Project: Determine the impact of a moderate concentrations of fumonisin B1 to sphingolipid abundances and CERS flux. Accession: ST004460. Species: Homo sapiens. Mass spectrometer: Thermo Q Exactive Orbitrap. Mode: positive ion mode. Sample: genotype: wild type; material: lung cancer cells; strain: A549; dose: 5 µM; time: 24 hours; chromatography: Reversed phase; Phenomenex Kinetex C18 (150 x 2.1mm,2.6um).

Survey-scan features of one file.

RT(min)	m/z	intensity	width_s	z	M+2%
4.76	304.212	2.9e5	19	-	-
4.76	358.259	2.1e5	8	-	-
4.77	336.202	9.7e5	10	1	-
4.77	341.157	2.5e5	10	1	-
4.77	315.159	1.9e5	6	-	-
4.78	329.175	6.9e5	5	1	-
4.80	450.270	4.0e5	31	1	-
4.80	304.176	1.7e5	11	-	-
4.80	346.259	1.6e5	15	-	-
4.80	430.244	1.6e5	56	-	-
4.81	392.228	3.4e5	64	-	-
4.81	334.223	2.4e5	9	-	-
4.81	329.196	2.0e5	14	-	-
4.81	474.307	1.4e5	79	-	-
4.84	386.254	1.7e5	43	-	-
4.86	432.259	5.3e5	18	1	-
4.88	377.263	2.0e5	5	-	-
4.90	376.260	1.1e6	5	-	-
4.90	357.225	6.2e5	19	-	-
4.90	308.243	4.7e5	20	1	-
4.90	279.193	3.9e5	5	1	-
4.90	257.211	3.2e5	6	1	-
4.90	335.243	3.1e5	19	-	-
4.90	291.217	2.3e5	19	-	-
4.90	398.242	2.1e5	5	-	-
4.90	299.258	1.5e5	7	-	-
4.90	444.296	1.4e5	60	-	-
4.91	460.291	3.3e5	25	1	-
4.91	239.201	1.6e5	8	-	-
4.93	313.198	2.5e5	18	-	-
4.93	388.270	1.6e5	60	-	-
4.93	365.230	1.5e5	6	-	-
4.94	383.168	7.9e5	6	1	-
4.94	343.248	1.8e5	8	-	-
4.95	399.142	3.1e5	6	1	-
4.96	515.349	3.2e5	10	2	-
4.96	417.225	1.5e5	18	-	-
4.97	516.209	8.3e5	10	1	8
4.97	320.207	5.1e5	7	1	-
4.97	360.238	3.1e5	64	-	-
4.97	493.335	7.6e5	10	2	-
4.97	665.409	3.0e5	13	-	-
4.97	462.306	1.5e5	49	-	-
4.98	471.322	1.4e6	11	2	-
4.98	401.251	9.9e5	18	1	-
4.98	534.327	2.1e5	24	-	-
4.98	306.290	1.8e5	5	-	-
4.98	709.435	1.7e5	10	1	-
4.99	374.756	2.9e5	11	2	-
4.99	451.787	1.8e5	9	2	-
5.00	577.356	5.9e5	14	1	12
5.00	621.382	4.6e5	13	1	-
5.00	549.304	3.1e5	14	1	-
5.00	363.734	2.5e5	11	-	-
5.00	429.774	2.5e5	10	2	-
5.00	379.269	2.0e5	17	1	-
5.00	508.312	1.6e5	54	-	-
5.01	445.277	1.3e6	16	1	-
5.01	489.304	9.7e5	15	1	-
5.01	361.256	9.5e5	10	2	-
5.01	748.506	8.6e5	11	1	-
5.01	533.330	8.2e5	14	-	-
5.01	385.747	4.0e5	11	-	-
5.01	407.760	3.4e5	9	2	-
5.01	505.277	3.3e5	15	-	-
5.01	593.330	2.8e5	14	-	-
5.01	461.251	2.8e5	15	1	-
5.01	637.356	2.2e5	14	-	-
5.01	396.770	1.8e5	10	-	-
5.01	345.191	1.7e5	9	-	-
5.01	511.286	1.5e5	14	-	-
5.01	224.067	1.4e5	33	-	-
5.03	434.239	2.8e5	16	-	-
5.03	271.190	2.0e5	13	-	-
5.03	311.222	1.8e5	38	-	-
5.06	325.237	2.5e5	10	-	-
5.11	402.285	1.7e5	47	-	-
5.11	318.228	1.7e5	28	-	-
5.12	225.061	2.4e5	36	-	-
5.13	283.121	1.9e5	34	-	-
5.15	263.056	5.4e5	37	-	-
5.16	269.175	4.3e5	6	1	-
5.16	224.063	3.3e5	36	-	-
5.16	239.107	2.7e5	6	-	-
5.16	329.005	2.2e5	8	-	-
5.16	286.201	2.1e5	5	-	-
5.17	327.008	2.3e5	8	-	-
5.17	416.301	1.8e5	13	-	-
5.18	313.237	1.0e6	6	1	-
5.18	456.317	5.5e5	9	2	-
5.18	322.259	4.4e5	12	-	-
5.18	227.201	3.0e5	7	1	-
5.18	330.264	3.8e5	7	-	-
5.18	478.330	2.6e5	10	2	-
5.18	335.219	2.3e5	6	-	-
5.19	305.232	1.8e5	12	-	-
5.21	434.304	9.6e5	10	1	-
5.21	412.792	5.6e5	10	-	-
5.21	402.249	5.2e5	17	-	-
5.21	404.265	3.6e5	21	-	-
5.21	550.323	2.7e5	26	-	-
5.21	350.217	2.2e5	12	-	-
5.22	392.755	1.4e5	8	-	-
5.24	366.285	1.8e6	10	1	-
5.24	674.469	1.8e6	9	1	7
5.24	390.278	1.3e6	9	2	-
5.24	412.291	1.2e6	11	1	-
5.24	718.495	9.7e5	9	1	8
5.24	476.286	7.8e5	16	1	-
5.24	415.267	7.4e5	9	1	-
5.24	459.293	6.2e5	10	1	-
5.24	371.241	6.2e5	9	1	-
5.24	434.806	4.7e5	9	-	-
5.24	503.320	4.7e5	9	1	-
5.24	368.264	4.3e5	6	2	-
5.24	406.244	4.1e5	28	1	-
5.24	547.346	3.5e5	9	1	-
5.24	315.217	2.5e5	9	1	-
5.24	327.214	2.3e5	11	-	-
5.24	349.259	2.3e5	10	1	-
5.24	332.243	2.2e5	23	-	-
5.24	283.227	1.5e5	21	-	-
5.24	566.318	1.5e5	24	-	-
5.25	359.164	3.7e5	5	1	-
5.25	591.372	2.9e5	8	-	-
5.25	341.269	1.6e5	13	-	-
5.25	635.398	1.6e5	9	1	-
5.25	349.235	1.5e5	6	-	-
5.26	327.253	3.3e5	7	1	-
5.26	563.319	1.5e5	9	-	-
5.32	530.372	1.2e6	10	2	-
5.32	552.385	3.4e5	11	2	-
5.37	295.227	2.9e5	12	1	-
5.38	464.834	1.7e6	9	-	-
5.38	418.280	2.0e5	75	-	-
5.42	433.806	1.4e5	10	-	-
5.44	420.306	1.1e6	10	2	-
5.45	300.217	1.9e5	5	-	-
5.46	492.281	6.9e5	19	-	-
5.46	398.293	6.6e5	10	2	-
5.46	283.190	3.2e5	5	1	-
5.46	337.177	2.6e5	5	1	-
5.46	277.180	2.4e5	5	-	-
5.47	424.327	1.5e5	10	-	-
5.49	690.501	1.7e6	12	1	7
5.49	734.527	1.4e6	9	1	8
5.49	271.227	3.6e5	24	-	-
5.49	376.280	3.3e5	10	2	-
5.49	383.279	2.8e5	7	-	-
5.49	400.306	2.8e5	7	1	-
5.49	285.242	2.2e5	23	-	-
5.49	330.206	1.7e5	16	-	-
5.49	329.232	1.6e5	10	-	-
5.49	493.285	1.5e5	19	-	-
5.52	359.164	4.5e5	5	1	-
5.52	341.154	1.7e5	5	1	-
5.52	537.380	1.7e5	8	1	-
5.52	381.146	1.6e5	5	1	-
5.52	313.180	1.8e5	19	1	-
5.54	297.243	9.5e5	6	1	-
5.55	647.478	5.9e5	11	-	-
5.55	325.201	5.9e5	5	1	-
5.55	515.367	5.1e5	8	2	-
5.55	279.232	2.1e5	12	1	-
5.55	277.216	1.9e5	20	-	-
5.55	314.269	1.6e5	6	-	-
5.57	524.163	2.1e5	12	1	-
5.58	493.354	1.2e6	8	2	-
5.60	559.425	6.6e5	13	1	-
5.62	299.222	2.8e5	7	1	12
5.63	385.295	1.6e5	9	1	-
5.64	388.306	1.5e5	13	-	-
5.66	440.814	1.4e5	7	2	-
5.66	241.177	3.5e5	18	1	-
5.66	230.248	3.4e5	5	1	-
5.66	236.222	1.9e5	22	-	-
5.67	406.304	1.5e5	9	-	-
5.68	594.161	2.5e5	6	1	-
5.69	418.801	2.1e5	8	-	-
5.70	405.301	1.4e6	9	2	-
5.70	240.232	2.8e5	6	1	-
5.70	223.112	2.7e5	5	1	-
5.70	310.202	1.7e5	5	-	-
5.71	365.278	7.1e5	5	1	-
5.71	376.233	4.1e5	12	1	-
5.71	396.788	1.6e5	9	2	-
5.71	431.298	1.5e5	14	-	-
5.72	365.290	2.6e5	14	-	-
5.73	309.206	1.5e6	5	1	-
5.73	378.249	1.6e5	12	-	-
5.73	748.543	1.6e6	8	1	-
5.73	321.240	5.3e5	6	1	-
5.73	249.183	3.7e5	8	1	-
5.73	341.305	1.7e5	5	1	-
5.74	383.288	4.8e5	8	2	-
5.74	299.258	4.6e5	6	1	-
5.74	281.248	3.3e5	7	1	-
5.74	253.216	2.0e5	14	1	-
5.74	263.237	1.7e5	6	1	-
5.75	294.207	3.4e5	5	1	-
5.75	293.208	1.6e5	13	-	-
5.77	704.516	1.8e6	8	1	7
5.77	387.272	3.1e5	14	1	-
5.77	343.246	2.9e5	12	1	-
5.77	288.253	2.2e5	9	1	-
5.78	338.290	1.5e6	16	1	-
5.78	321.264	8.4e5	14	1	-
5.78	311.126	2.1e5	5	-	-
5.78	332.222	1.8e5	13	1	-
5.78	322.201	1.6e5	12	-	-
5.80	255.232	2.2e5	29	-	-
5.80	295.263	1.5e5	5	-	-
5.81	298.082	5.3e5	7	1	-
5.81	341.109	1.7e5	6	-	-
5.81	316.093	1.6e5	7	-	-
5.81	339.072	1.5e5	6	-	-
5.82	299.062	3.8e5	7	-	-
5.82	283.121	3.4e5	6	-	-
5.82	353.049	2.3e5	7	-	-
5.82	338.074	2.2e5	7	-	-
5.83	332.120	1.5e6	7	1	13
5.83	337.075	1.3e6	7	-	-
5.83	315.093	9.4e5	7	1	13
5.83	224.063	5.5e5	7	-	-
5.83	294.264	5.1e5	20	-	-
5.83	225.043	2.4e5	6	-	-
5.83	367.284	2.0e5	11	1	-
5.84	285.290	1.6e6	7	1	-
5.84	271.169	7.7e5	13	1	-
5.84	277.237	6.0e5	13	1	-
5.84	588.176	1.6e5	14	-	-
5.84	348.238	1.6e5	6	-	-
5.86	304.300	1.1e6	7	1	-
5.86	339.217	4.3e5	5	1	-
5.86	353.269	1.5e5	25	-	-
5.86	287.201	1.4e5	16	-	-
5.86	343.132	4.3e5	7	1	-
5.87	321.150	7.7e5	7	1	-
5.87	285.185	1.8e5	52	-	-
5.88	279.196	2.6e5	7	1	-
5.90	313.237	2.2e5	12	1	-
5.91	299.219	1.7e5	14	-	-
5.92	305.175	2.0e5	8	1	-
5.92	434.322	1.9e5	9	2	-
5.93	290.269	1.9e5	5	-	-
5.94	331.188	7.4e5	5	1	-
5.94	253.144	4.9e5	5	1	-
5.94	267.232	2.0e5	9	-	-
5.94	412.309	1.9e5	10	-	-
5.94	309.279	1.7e5	7	1	-
5.95	291.196	6.9e5	5	1	-
5.95	221.117	4.8e5	5	1	-
5.95	299.162	3.0e5	5	1	-
5.95	313.274	2.7e5	28	1	-
5.96	277.180	4.2e5	5	1	-
5.97	372.311	5.0e5	9	1	-
5.97	377.266	1.8e5	9	1	-
5.99	328.216	1.6e5	4	-	-
6.00	355.284	6.8e5	9	1	-
6.00	369.300	3.6e5	7	1	-
6.00	445.314	1.8e5	9	-	-
6.00	329.154	1.1e6	5	1	-
6.00	718.532	4.2e5	11	1	9
6.03	401.288	4.0e5	9	-	-
6.03	379.306	3.2e5	9	1	-
6.03	323.222	1.6e5	5	1	-
6.03	383.315	1.6e5	8	1	-
6.03	343.154	1.4e5	7	1	-
6.06	674.506	3.3e5	10	1	-
6.07	269.248	1.3e6	6	1	-
6.07	336.283	1.6e5	9	-	-
6.07	286.274	1.5e5	5	-	-
6.08	504.321	1.8e5	5	1	-
6.09	460.294	3.0e5	5	1	-
6.09	416.268	2.5e5	5	1	-
6.09	336.311	1.9e5	8	1	-
6.10	310.235	1.4e5	5	-	-
6.11	335.279	9.0e5	8	-	-
6.11	288.253	5.8e5	7	1	-
6.11	357.262	3.5e5	9	1	-
6.11	630.479	2.4e5	11	1	-
6.11	327.175	1.8e5	6	1	-
6.11	407.197	1.7e5	5	1	-
6.12	586.453	2.7e5	9	1	-
6.12	321.240	1.7e5	26	-	-
6.13	283.263	2.2e5	27	-	-
6.14	345.185	1.6e5	5	1	-
6.15	308.280	8.5e5	10	1	-
6.15	291.253	7.8e5	9	-	-
6.15	299.258	4.9e5	24	1	-
6.15	337.274	2.4e5	13	1	-
6.19	335.165	1.5e6	8	1	5
6.20	357.147	5.0e5	9	1	-
6.20	542.427	2.9e5	10	1	-
6.20	271.227	2.6e5	7	1	-
6.20	249.185	3.8e5	12	1	-
6.22	498.401	2.8e5	10	1	-
6.22	236.113	1.9e5	74	-	-
6.22	442.353	1.7e5	11	1	-
6.22	620.437	1.4e5	5	1	-
6.22	244.227	1.4e5	5	-	-
6.23	247.227	3.2e5	11	1	-
6.24	230.248	7.5e5	7	1	-
6.24	251.143	1.7e5	8	-	-
6.25	325.159	3.1e5	7	1	-
6.27	576.411	1.5e5	6	1	-
6.27	298.347	2.5e5	6	1	-
6.27	421.233	2.4e5	6	1	-
6.28	564.320	5.4e5	5	1	-
6.28	289.154	4.6e5	6	-	-
6.28	546.309	3.8e5	5	1	-
6.28	313.144	2.4e5	6	1	-
6.29	489.299	1.7e6	5	1	4
6.29	511.281	2.5e5	5	1	-
6.29	378.249	2.5e5	6	1	-
6.29	586.302	2.0e5	5	1	-
6.30	361.222	4.5e5	6	1	-
6.30	454.374	3.2e5	9	1	-
6.30	407.197	2.3e5	6	1	-
6.31	390.170	4.2e5	5	1	-
6.31	532.385	2.0e5	6	1	-
6.33	301.141	4.2e5	9	1	-
6.34	410.348	2.9e5	12	-	-
6.34	273.185	2.3e5	7	1	-
6.34	397.238	2.1e5	7	1	-
6.34	259.191	1.6e5	18	-	-
6.34	374.290	2.6e5	7	1	-
6.38	339.290	9.1e5	7	1	-
6.38	313.159	5.9e5	8	1	-
6.38	356.316	3.3e5	6	1	-
6.39	488.359	2.5e5	6	1	-
6.40	476.304	1.1e6	5	1	3
6.40	498.286	3.3e5	5	1	-
6.41	458.293	4.0e5	5	1	-
6.41	348.196	1.5e5	8	1	-
6.42	353.152	7.8e5	7	1	-
6.42	369.126	1.4e5	7	1	-
6.42	474.310	1.4e5	5	1	-
6.43	295.148	5.6e5	7	1	-
6.43	366.322	2.1e5	12	1	-
6.44	393.309	4.4e5	4	1	-
6.44	358.295	1.5e5	9	1	-
6.45	444.333	3.4e5	5	1	-
6.45	341.269	2.4e5	10	1	-
6.45	268.264	2.1e5	5	1	-
6.45	630.480	2.0e5	5	1	-
6.46	223.064	6.5e5	6	1	10
6.46	406.139	3.9e5	5	1	16
6.46	299.201	3.5e5	7	-	-
6.46	298.082	2.2e5	5	-	-
6.46	299.062	1.5e5	6	-	-
6.47	297.083	1.3e6	5	1	12
6.47	371.102	4.9e5	5	-	-
6.47	411.094	3.4e5	5	1	17
6.48	291.253	3.7e5	6	1	-
6.48	308.280	4.9e5	6	1	-
6.49	586.453	2.5e5	5	1	-
6.51	261.185	4.0e5	6	-	-
6.52	349.181	1.5e6	8	1	5
6.52	345.185	1.1e6	5	1	3
6.52	400.306	3.0e5	5	1	-
6.53	320.171	1.8e6	262	1	-
6.53	341.305	7.2e5	6	1	-
6.53	323.295	5.0e5	5	1	-
6.53	371.163	4.5e5	10	-	-
6.53	401.269	3.0e5	6	1	-
6.53	315.196	2.9e5	7	1	-
6.53	358.332	1.5e5	5	1	-
6.53	322.295	1.5e5	15	-	-
6.53	305.284	1.4e5	5	-	-
6.54	332.331	1.1e6	7	1	2
6.54	468.309	5.7e5	5	1	-
6.54	363.287	4.5e5	6	1	-
6.54	542.427	4.1e5	5	1	-
6.55	355.321	2.4e5	6	1	-
6.57	247.227	1.4e6	5	1	-
6.57	264.254	3.4e5	5	1	-
6.57	269.209	3.3e5	5	1	-
6.59	356.280	3.2e5	5	1	-
6.61	498.401	5.2e5	5	1	-
6.61	732.548	2.0e5	5	1	-
6.63	634.453	1.8e5	6	1	-
6.65	356.247	1.8e5	5	1	-
6.67	312.254	2.4e5	6	1	-
6.68	454.374	6.2e5	5	1	-
6.68	313.322	3.0e5	8	1	-
6.68	590.427	1.8e5	6	1	-
6.69	329.317	6.7e5	6	1	-
6.71	329.211	5.0e5	6	1	-
6.73	500.278	8.0e5	5	1	13
6.75	410.348	6.6e5	5	-	-
6.75	487.356	3.5e5	5	-	-
6.75	313.159	2.2e5	5	1	-
6.75	546.401	1.8e5	7	1	-
6.75	351.326	1.5e5	7	1	-
6.76	494.325	7.8e5	9	1	-
6.76	425.215	2.6e5	5	1	-
6.76	329.160	2.0e5	5	1	-
6.77	688.522	3.4e5	5	1	-
6.77	411.347	2.8e5	8	1	-
